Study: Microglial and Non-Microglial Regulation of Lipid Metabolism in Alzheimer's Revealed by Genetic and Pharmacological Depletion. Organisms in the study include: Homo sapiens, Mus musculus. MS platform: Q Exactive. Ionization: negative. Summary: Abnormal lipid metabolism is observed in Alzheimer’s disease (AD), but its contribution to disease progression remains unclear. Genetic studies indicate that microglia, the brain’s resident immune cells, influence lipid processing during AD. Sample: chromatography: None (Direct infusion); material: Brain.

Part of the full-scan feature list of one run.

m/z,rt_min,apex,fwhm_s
565.435,0.03,2.3e6,2
537.477,0.03,1.3e6,3
571.108,0.03,1.2e6,2
600.509,0.03,1.1e6,2
586.493,0.03,1.0e6,2
575.441,0.03,9.2e5,2
613.081,0.03,6.9e5,2
601.062,0.03,6.3e5,2
573.104,0.03,6.2e5,2
599.065,0.03,5.4e5,2
617.075,0.03,4.8e5,2
598.493,0.03,4.3e5,2
587.047,0.03,4.2e5,2
603.060,0.03,3.9e5,2
585.050,0.03,3.9e5,2
619.011,0.03,3.9e5,2
565.105,0.03,3.5e5,3
567.101,0.03,3.2e5,3
573.327,0.03,2.9e5,3
577.438,0.03,2.8e5,3
589.044,0.03,2.7e5,2
625.100,0.03,2.6e5,2
573.031,0.03,2.3e5,3
611.083,0.03,2.3e5,2
595.133,0.03,2.2e5,2
597.068,0.03,2.1e5,2
803.467,0.03,2.1e5,2
619.072,0.03,2.0e5,2
616.081,0.03,2.0e5,2
606.992,0.03,1.7e5,2
625.002,0.03,1.6e5,2
811.523,0.03,1.4e5,2
681.470,0.03,1.2e5,2
628.541,0.03,1.2e5,2
621.353,0.44,9.9e5,2
601.405,0.44,6.7e5,2
573.374,0.44,5.0e5,2
689.458,0.44,4.8e5,2
617.400,0.44,4.6e5,2
649.384,0.44,4.0e5,2
821.540,0.44,1.5e5,12
931.550,0.44,8.7e4,8
838.625,0.44,8.1e4,9
803.467,0.45,1.1e5,18
611.093,0.46,5.1e5,3
571.108,0.46,4.3e5,11
713.028,0.46,3.3e5,32
670.981,0.46,2.7e5,32
675.073,0.46,2.6e5,35
686.993,0.46,2.2e5,35
778.952,0.46,1.9e5,20
780.949,0.46,1.8e5,35
737.065,0.46,1.8e5,35
764.937,0.46,1.5e5,35
672.979,0.46,1.5e5,29
656.966,0.46,1.3e5,20
785.041,0.46,1.3e5,24
645.045,0.46,1.3e5,23
768.931,0.46,1.2e5,18
647.123,0.46,1.2e5,19
776.956,0.46,1.1e5,23
750.921,0.46,1.1e5,16
616.081,0.46,1.0e5,19
736.967,0.46,1.0e5,19
837.011,0.46,1.0e5,33
824.993,0.46,9.9e4,24
625.099,0.46,9.6e4,23
652.972,0.46,9.6e4,19
804.987,0.46,9.4e4,24
728.047,0.46,9.4e4,14
733.976,0.46,9.2e4,18
678.073,0.46,9.1e4,24
790.971,0.46,9.1e4,20
636.027,0.46,8.8e4,24
745.995,0.46,8.7e4,24
719.144,0.46,8.6e4,24
638.024,0.46,8.5e4,4
856.958,0.46,8.4e4,15
817.067,0.46,8.3e4,4
816.607,0.46,8.2e4,24
760.011,0.46,8.2e4,12
682.006,0.46,8.1e4,18
659.122,0.46,8.0e4,24
839.008,0.46,7.9e4,20
710.038,0.46,7.9e4,3
721.142,0.46,7.9e4,3
828.926,0.46,7.7e4,4
722.951,0.46,7.4e4,14
774.026,0.46,7.2e4,5
625.002,0.46,7.2e4,32
819.002,0.46,7.2e4,20
754.916,0.46,7.0e4,18
551.456,0.46,6.4e4,5
695.018,0.47,3.3e5,24
730.976,0.47,3.2e5,24
645.126,0.47,2.1e5,17
741.059,0.47,1.9e5,34
742.995,0.47,1.8e5,27
654.968,0.47,1.5e5,35
771.026,0.47,1.5e5,24
